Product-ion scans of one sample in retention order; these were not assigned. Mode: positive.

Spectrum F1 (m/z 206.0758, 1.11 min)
1) 101.139|29
2) 135.177|51
3) 146.079|20
4) 148.958|137
5) 157.958|26
6) 173.974|91
7) 174.979|212
8) 180.923|16
9) 183.052|30
10) 186.204|24
11) 186.897|999
12) 188.042|270
13) 194.956|20

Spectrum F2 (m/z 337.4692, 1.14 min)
1) 115.116|36
2) 143.073|245
3) 189.012|654
4) 190.066|73
5) 193.043|30
6) 205.088|999
7) 206.096|139
8) 221.073|119
9) 231.071|253
10) 249.030|247
11) 250.030|44
12) 267.049|757
13) 268.013|107
14) 319.151|41

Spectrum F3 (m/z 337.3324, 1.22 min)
1) 115.084|41
2) 143.050|284
3) 189.033|894
4) 190.095|63
5) 205.093|999
6) 206.071|235
7) 221.088|162
8) 231.061|322
9) 249.092|399
10) 250.054|62
11) 267.051|934
12) 268.021|130
13) 303.276|34
14) 319.156|56

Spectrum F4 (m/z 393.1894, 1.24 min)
1) 148.989|104
2) 157.114|89
3) 211.094|135
4) 215.092|100
5) 249.080|135
6) 251.114|149
7) 267.138|431
8) 268.096|999
9) 269.147|401
10) 309.140|140
11) 335.261|235
12) 375.327|103
13) 376.261|456
14) 377.235|90

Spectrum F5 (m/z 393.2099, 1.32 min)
1) 149.015|80
2) 199.023|110
3) 211.039|99
4) 241.259|102
5) 251.085|126
6) 253.255|82
7) 267.160|399
8) 268.141|999
9) 269.156|560
10) 277.310|101
11) 309.114|67
12) 335.265|106
13) 375.218|80
14) 376.215|197

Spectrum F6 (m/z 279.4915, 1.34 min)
1) 146.924|350
2) 147.170|378
3) 148.995|390
4) 163.132|861
5) 177.097|436
6) 208.039|844
7) 218.971|785
8) 219.987|611
9) 245.221|997
10) 250.148|596
11) 256.042|352
12) 261.065|999
13) 262.838|351
14) 263.276|704

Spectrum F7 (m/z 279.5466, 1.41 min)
1) 105.084|208
2) 123.164|183
3) 135.066|221
4) 147.111|304
5) 177.067|189
6) 180.056|304
7) 191.178|298
8) 201.127|263
9) 208.103|230
10) 209.068|263
11) 219.048|999
12) 233.134|284
13) 245.168|321
14) 261.176|674

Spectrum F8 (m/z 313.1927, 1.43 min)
1) 105.116|280
2) 109.119|999
3) 118.044|206
4) 122.961|279
5) 212.804|528
6) 222.179|412
7) 240.166|288
8) 255.998|358
9) 267.867|511
10) 271.116|293
11) 272.705|392
12) 293.776|489
13) 293.956|269
14) 297.018|579

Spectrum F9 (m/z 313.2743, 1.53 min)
1) 112.084|416
2) 125.037|437
3) 137.112|481
4) 151.172|269
5) 224.053|282
6) 257.136|999
7) 267.005|399
8) 269.053|340
9) 271.303|288
10) 278.172|406
11) 292.318|265
12) 293.970|292
13) 295.231|247
14) 296.149|461

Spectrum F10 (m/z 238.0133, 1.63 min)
1) 107.143|95
2) 109.053|65
3) 118.040|189
4) 150.178|84
5) 166.074|60
6) 173.084|70
7) 190.980|114
8) 192.006|148
9) 195.010|96
10) 200.085|66
11) 206.068|999
12) 207.003|190
13) 219.088|397
14) 220.040|90

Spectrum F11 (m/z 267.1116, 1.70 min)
1) 143.014|331
2) 163.109|84
3) 189.013|999
4) 205.091|525
5) 206.115|105
6) 219.104|47
7) 219.988|90
8) 221.144|135
9) 238.803|58
10) 240.180|51
11) 247.204|287
12) 248.184|162
13) 249.134|236
14) 263.865|57

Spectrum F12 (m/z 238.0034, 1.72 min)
1) 118.082|179
2) 121.145|113
3) 133.156|162
4) 150.178|141
5) 179.118|110
6) 192.065|135
7) 195.044|99
8) 206.015|999
9) 206.192|131
10) 208.002|108
11) 208.940|101
12) 219.151|537
13) 219.926|90
14) 220.274|119

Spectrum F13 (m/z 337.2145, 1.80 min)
1) 115.069|63
2) 143.072|289
3) 189.040|631
4) 190.008|83
5) 203.050|31
6) 205.086|999
7) 206.086|161
8) 221.073|160
9) 231.048|192
10) 232.098|32
11) 249.075|333
12) 250.034|83
13) 267.030|681
14) 268.042|76

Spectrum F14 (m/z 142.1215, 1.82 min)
1) 105.991|999
2) 125.147|726

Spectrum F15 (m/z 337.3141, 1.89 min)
1) 115.089|55
2) 143.050|276
3) 189.064|799
4) 189.985|69
5) 203.064|33
6) 205.090|922
7) 206.062|124
8) 221.052|145
9) 231.027|237
10) 232.043|51
11) 249.074|300
12) 250.029|58
13) 267.034|999
14) 268.024|126

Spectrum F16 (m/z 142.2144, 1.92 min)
1) 111.928|260
2) 114.016|999
3) 115.140|578
4) 131.922|118

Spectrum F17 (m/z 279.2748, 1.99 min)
1) 135.076|514
2) 180.056|709
3) 189.240|381
4) 208.056|593
5) 220.052|392
6) 233.260|441
7) 234.997|431
8) 243.231|830
9) 245.271|999
10) 247.307|366
11) 259.993|491
12) 261.064|951
13) 262.980|440
14) 264.129|685

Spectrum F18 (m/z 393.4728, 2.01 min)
1) 211.124|160
2) 251.210|198
3) 267.147|184
4) 268.127|999
5) 269.127|232
6) 270.203|135
7) 291.241|117
8) 335.216|265
9) 336.332|95
10) 349.260|97
11) 374.101|90
12) 375.255|102
13) 376.272|353
14) 377.317|207

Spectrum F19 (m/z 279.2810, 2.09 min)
1) 133.086|480
2) 145.147|605
3) 169.089|424
4) 173.049|639
5) 180.028|765
6) 182.117|490
7) 201.014|465
8) 208.108|999
9) 218.978|944
10) 238.122|495
11) 243.164|517
12) 260.872|429
13) 261.091|547
14) 263.132|476

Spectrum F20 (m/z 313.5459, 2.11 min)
1) 221.932|458
2) 239.115|474
3) 253.897|467
4) 257.076|940
5) 257.248|484
6) 265.997|480
7) 269.053|601
8) 271.930|509
9) 285.069|445
10) 294.073|672
11) 294.278|391
12) 295.114|999
13) 295.990|544
14) 311.901|495

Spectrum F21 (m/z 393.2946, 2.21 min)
1) 209.061|73
2) 211.124|67
3) 249.128|131
4) 251.168|245
5) 267.149|220
6) 268.133|999
7) 269.113|437
8) 270.134|80
9) 283.254|74
10) 318.009|85
11) 335.314|86
12) 375.251|163
13) 376.300|259
14) 377.199|78

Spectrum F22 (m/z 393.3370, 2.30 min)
1) 149.077|87
2) 227.079|65
3) 251.023|81
4) 251.194|59
5) 267.172|254
6) 268.131|999
7) 269.155|378
8) 291.252|69
9) 335.292|95
10) 352.156|62
11) 375.211|87
12) 375.778|53
13) 376.215|242
14) 377.320|76

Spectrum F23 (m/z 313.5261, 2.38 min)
1) 123.069|413
2) 131.108|337
3) 150.999|452
4) 183.001|389
5) 199.209|396
6) 239.152|430
7) 257.272|999
8) 272.887|413
9) 276.244|340
10) 277.241|479
11) 286.869|349
12) 294.250|541
13) 295.007|730
14) 296.242|363

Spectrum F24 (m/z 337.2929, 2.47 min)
1) 115.095|38
2) 143.067|250
3) 144.097|37
4) 189.033|685
5) 190.011|81
6) 203.012|34
7) 205.072|999
8) 206.070|127
9) 221.075|138
10) 231.052|233
11) 249.072|305
12) 250.135|31
13) 267.054|668
14) 268.045|121

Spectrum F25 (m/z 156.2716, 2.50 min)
1) 123.648|999
2) 129.084|314
3) 137.083|656

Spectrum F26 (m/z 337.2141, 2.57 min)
1) 143.089|311
2) 188.988|583
3) 190.043|58
4) 205.060|999
5) 206.097|188
6) 221.087|112
7) 231.061|268
8) 232.085|39
9) 249.054|280
10) 250.129|50
11) 267.050|801
12) 268.024|101
13) 303.252|47
14) 319.025|34

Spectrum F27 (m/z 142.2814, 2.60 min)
1) 102.053|999
2) 107.105|65
3) 113.917|78
4) 123.084|614
5) 124.148|455

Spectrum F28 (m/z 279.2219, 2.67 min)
1) 107.087|350
2) 121.104|283
3) 146.998|454
4) 149.093|574
5) 176.992|419
6) 178.022|293
7) 180.087|455
8) 208.184|593
9) 219.036|999
10) 220.008|464
11) 234.265|279
12) 259.860|376
13) 261.118|325
14) 262.090|270

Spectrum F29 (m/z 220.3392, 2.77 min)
1) 115.022|85
2) 122.084|216
3) 149.061|117
4) 158.054|309
5) 159.076|221
6) 159.928|117
7) 161.154|554
8) 163.211|98
9) 175.116|109
10) 175.990|166
11) 178.116|78
12) 201.081|536
13) 202.122|999
14) 203.057|177

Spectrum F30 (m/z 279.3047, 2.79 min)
1) 121.152|279
2) 149.038|619
3) 161.006|367
4) 181.106|260
5) 201.026|561
6) 208.114|683
7) 219.011|999
8) 220.074|515
9) 225.053|283
10) 234.050|493
11) 234.981|685
12) 245.017|375
13) 257.273|259
14) 260.101|490

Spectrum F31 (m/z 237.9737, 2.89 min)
1) 118.087|70
2) 133.166|51
3) 163.114|108
4) 191.858|55
5) 194.887|142
6) 195.974|71
7) 206.035|999
8) 207.026|50
9) 213.803|100
10) 218.839|71
11) 219.184|223
12) 219.967|85
13) 220.176|101
14) 221.037|71

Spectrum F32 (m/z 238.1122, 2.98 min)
1) 117.966|107
2) 123.116|117
3) 135.022|114
4) 159.084|108
5) 188.079|109
6) 192.112|95
7) 192.980|168
8) 206.025|999
9) 206.168|119
10) 206.982|114
11) 210.993|89
12) 219.167|432
13) 220.063|194
14) 221.164|277

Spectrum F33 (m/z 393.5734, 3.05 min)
1) 173.105|118
2) 199.010|121
3) 251.109|133
4) 267.107|298
5) 268.141|999
6) 269.206|564
7) 283.161|119
8) 299.181|105
9) 315.869|99
10) 331.233|122
11) 354.089|100
12) 361.361|99
13) 376.285|435
14) 377.360|108

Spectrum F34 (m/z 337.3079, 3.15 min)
1) 143.050|266
2) 189.041|670
3) 190.009|62
4) 203.116|84
5) 205.094|999
6) 206.092|165
7) 221.069|171
8) 222.134|33
9) 231.097|207
10) 249.046|295
11) 250.117|54
12) 266.077|34
13) 267.045|768
14) 268.046|160

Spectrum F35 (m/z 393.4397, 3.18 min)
1) 199.083|102
2) 201.082|113
3) 251.192|193
4) 253.094|102
5) 267.188|423
6) 268.159|999
7) 269.179|646
8) 297.202|138
9) 323.171|115
10) 329.116|130
11) 335.209|171
12) 375.288|143
13) 376.295|353
14) 377.334|168

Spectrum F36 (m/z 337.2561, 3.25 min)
1) 143.048|379
2) 189.024|836
3) 190.078|77
4) 203.103|60
5) 205.074|999
6) 206.125|162
7) 221.025|127
8) 222.092|43
9) 231.067|242
10) 232.093|51
11) 249.001|251
12) 267.073|692
13) 267.992|169
14) 322.077|114

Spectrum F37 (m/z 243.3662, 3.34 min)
1) 165.115|23
2) 169.959|23
3) 183.046|999
4) 183.842|42
5) 184.112|196
6) 187.959|29
7) 197.147|37
8) 198.897|40
9) 215.084|30
10) 225.187|140
11) 225.929|68
12) 226.189|21
13) 227.241|28
14) 229.084|22

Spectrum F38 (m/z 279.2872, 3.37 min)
1) 135.079|188
2) 149.050|394
3) 158.959|212
4) 180.041|285
5) 181.050|240
6) 201.059|378
7) 218.993|999
8) 245.229|271
9) 249.866|210
10) 261.112|170
11) 261.961|226
12) 262.129|169
13) 263.086|190
14) 263.942|229

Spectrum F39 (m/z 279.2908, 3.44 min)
1) 147.053|230
2) 148.113|358
3) 161.147|399
4) 173.135|255
5) 180.078|478
6) 203.128|360
7) 208.075|477
8) 219.024|999
9) 238.828|462
10) 245.180|411
11) 260.105|310
12) 261.119|344
13) 262.047|588
14) 263.241|949

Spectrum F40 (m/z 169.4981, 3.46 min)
1) 108.073|103
2) 123.147|657
3) 128.054|456
4) 142.178|999
5) 149.991|599
6) 150.986|130
7) 152.084|303

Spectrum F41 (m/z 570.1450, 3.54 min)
1) 301.978|114
2) 419.095|316
3) 445.050|219
4) 446.118|127
5) 463.054|999
6) 464.051|250
7) 490.024|131
8) 506.992|138
9) 507.960|852
10) 508.932|210
11) 551.339|119
12) 551.914|690
13) 552.830|131
14) 553.898|115

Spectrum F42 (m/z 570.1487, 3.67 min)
1) 419.055|320
2) 445.083|292
3) 447.062|70
4) 462.093|79
5) 463.056|999
6) 464.060|292
7) 465.031|100
8) 506.665|67
9) 507.023|129
10) 507.519|73
11) 507.954|216
12) 550.935|64
13) 551.901|388
14) 552.918|107

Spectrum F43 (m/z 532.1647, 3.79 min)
1) 306.013|999
2) 306.979|424
3) 307.953|429
4) 468.138|636
5) 469.111|426
6) 470.095|666
7) 480.497|272
8) 485.922|332
9) 487.313|321
10) 505.956|237
11) 512.659|355
12) 513.260|300
13) 514.885|319
14) 515.938|281

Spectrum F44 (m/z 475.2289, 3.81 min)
1) 229.149|207
2) 248.060|148
3) 249.041|564
4) 249.977|280
5) 250.913|103
6) 251.959|725
7) 411.148|163
8) 412.072|507
9) 413.116|999
10) 414.081|189
11) 432.114|162
12) 456.146|135
13) 456.962|141
14) 459.030|170

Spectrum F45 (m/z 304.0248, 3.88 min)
1) 181.068|178
2) 232.084|139
3) 245.147|137
4) 254.909|169
5) 256.109|135
6) 259.056|176
7) 274.141|174
8) 280.797|497
9) 281.315|179
10) 284.162|999
11) 284.958|296
12) 285.147|185
13) 285.961|182
14) 286.968|147

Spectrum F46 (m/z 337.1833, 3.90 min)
1) 115.086|39
2) 143.070|325
3) 189.001|797
4) 189.961|51
5) 205.076|944
6) 206.070|164
7) 221.101|190
8) 231.058|226
9) 249.083|307
10) 267.049|999
11) 268.042|96
12) 318.030|62
13) 319.120|94
14) 320.054|39

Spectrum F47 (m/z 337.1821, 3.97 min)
1) 115.145|50
2) 143.070|265
3) 144.043|53
4) 189.023|668
5) 190.032|107
6) 205.083|972
7) 206.122|162
8) 221.090|169
9) 231.064|269
10) 249.029|285
11) 267.030|999
12) 268.030|96
13) 318.042|59
14) 319.062|49

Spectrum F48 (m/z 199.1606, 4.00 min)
1) 124.076|12
2) 125.070|92
3) 128.116|13
4) 137.112|30
5) 153.084|13
6) 156.112|999
7) 157.105|137
8) 159.035|19
9) 166.058|339
10) 166.980|25
11) 169.147|19
12) 169.959|12
13) 179.072|28
14) 181.109|25

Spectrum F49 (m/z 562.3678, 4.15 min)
1) 272.061|117
2) 274.048|233
3) 406.034|170
4) 410.168|191
5) 468.192|229
6) 486.211|121
7) 508.198|467
8) 509.167|109
9) 526.168|999
10) 527.194|380
11) 543.194|134
12) 543.721|114
13) 544.110|632
14) 545.099|317

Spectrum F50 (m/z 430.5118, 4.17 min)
1) 126.138|267
2) 206.172|319
3) 216.120|468
4) 234.214|320
5) 267.211|545
6) 268.108|475
7) 396.166|284
8) 398.267|735
9) 400.305|264
10) 412.031|999
11) 412.308|853
12) 413.109|335
13) 414.160|502
14) 415.180|547

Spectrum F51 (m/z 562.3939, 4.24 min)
1) 308.027|237
2) 468.229|244
3) 485.972|299
4) 498.039|286
5) 508.218|410
6) 514.908|238
7) 526.179|999
8) 527.192|479
9) 528.119|232
10) 543.031|573
11) 544.173|869
12) 544.985|298
13) 545.251|416
14) 545.953|231

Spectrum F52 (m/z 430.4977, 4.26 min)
1) 216.068|385
2) 267.136|263
3) 295.167|287
4) 299.977|563
5) 310.177|276
6) 331.931|287
7) 353.053|271
8) 371.980|308
9) 411.176|273
10) 412.119|516
11) 412.337|356
12) 413.148|999
13) 414.110|365
14) 415.105|456

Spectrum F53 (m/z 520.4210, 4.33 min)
1) 253.975|39
2) 277.109|34
3) 394.993|32
4) 415.252|30
5) 456.236|44
6) 457.109|30
7) 459.152|135
8) 483.104|41
9) 501.094|76
10) 501.857|59
11) 502.225|54
12) 503.195|999
13) 503.880|55
14) 504.270|204

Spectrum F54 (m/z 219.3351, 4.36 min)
1) 105.135|81
2) 119.147|118
3) 131.072|85
4) 133.067|56
5) 135.090|143
6) 145.130|458
7) 147.111|96
8) 159.144|359
9) 161.119|130
10) 163.079|87
11) 173.032|108
12) 175.104|59
13) 177.072|57
14) 201.143|999

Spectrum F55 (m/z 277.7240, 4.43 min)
1) 163.987|380
2) 177.046|286
3) 189.052|250
4) 192.901|260
5) 216.997|488
6) 219.085|999
7) 233.210|471
8) 245.178|252
9) 258.045|418
10) 258.973|918
11) 259.143|524
12) 259.849|339
13) 260.088|287
14) 261.038|399

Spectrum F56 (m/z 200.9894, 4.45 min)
1) 100.139|320
2) 106.991|125
3) 119.151|316
4) 120.053|176
5) 125.123|144
6) 131.046|255
7) 132.091|363
8) 145.141|633
9) 157.052|353
10) 159.096|999
11) 165.928|143
12) 167.014|260
13) 173.089|297
14) 188.960|150

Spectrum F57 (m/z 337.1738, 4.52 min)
1) 143.057|207
2) 189.048|920
3) 189.998|46
4) 205.075|999
5) 206.021|74
6) 221.070|162
7) 231.066|285
8) 232.069|48
9) 249.096|380
10) 250.021|89
11) 267.043|720
12) 318.156|72
13) 319.038|95
14) 320.158|91

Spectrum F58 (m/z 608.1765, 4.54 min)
1) 296.102|47
2) 309.131|32
3) 356.147|32
4) 503.248|40
5) 544.146|117
6) 545.256|50
7) 547.232|75
8) 561.950|32
9) 588.974|102
10) 589.647|33
11) 590.154|114
12) 591.245|999
13) 592.188|292
14) 592.960|36

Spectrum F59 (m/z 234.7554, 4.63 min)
1) 133.098|139
2) 147.090|172
3) 157.187|461
4) 159.004|158
5) 161.152|153
6) 173.171|360
7) 175.099|498
8) 187.063|241
9) 191.057|999
10) 191.990|142
11) 206.952|154
12) 215.084|170
13) 216.152|325
14) 217.139|539

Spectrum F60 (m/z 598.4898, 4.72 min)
1) 234.030|73
2) 276.115|62
3) 296.081|227
4) 308.117|60
5) 310.051|425
6) 311.135|72
7) 328.095|407
8) 329.205|80
9) 358.063|999
10) 359.090|233
11) 430.118|63
12) 497.226|63
13) 540.060|82
14) 580.140|103

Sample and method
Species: Fungi
Mass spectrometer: amaZon X
Study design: Crude extracts of many fungal strains isolated from plant root endosphere were profiled by UPLC-ESI-MS/MS for chemotaxonomy. Each run is a different strain in pure culture.
Preparation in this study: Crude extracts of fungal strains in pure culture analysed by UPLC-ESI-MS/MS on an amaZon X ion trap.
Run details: setting: root endosphere isolate; material: crude extract of pure fungal culture; method: UPLC-ESI-MS/MS, amaZon X
Dataset: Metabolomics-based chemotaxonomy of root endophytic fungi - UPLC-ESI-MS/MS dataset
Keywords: Endophytes, Fungi
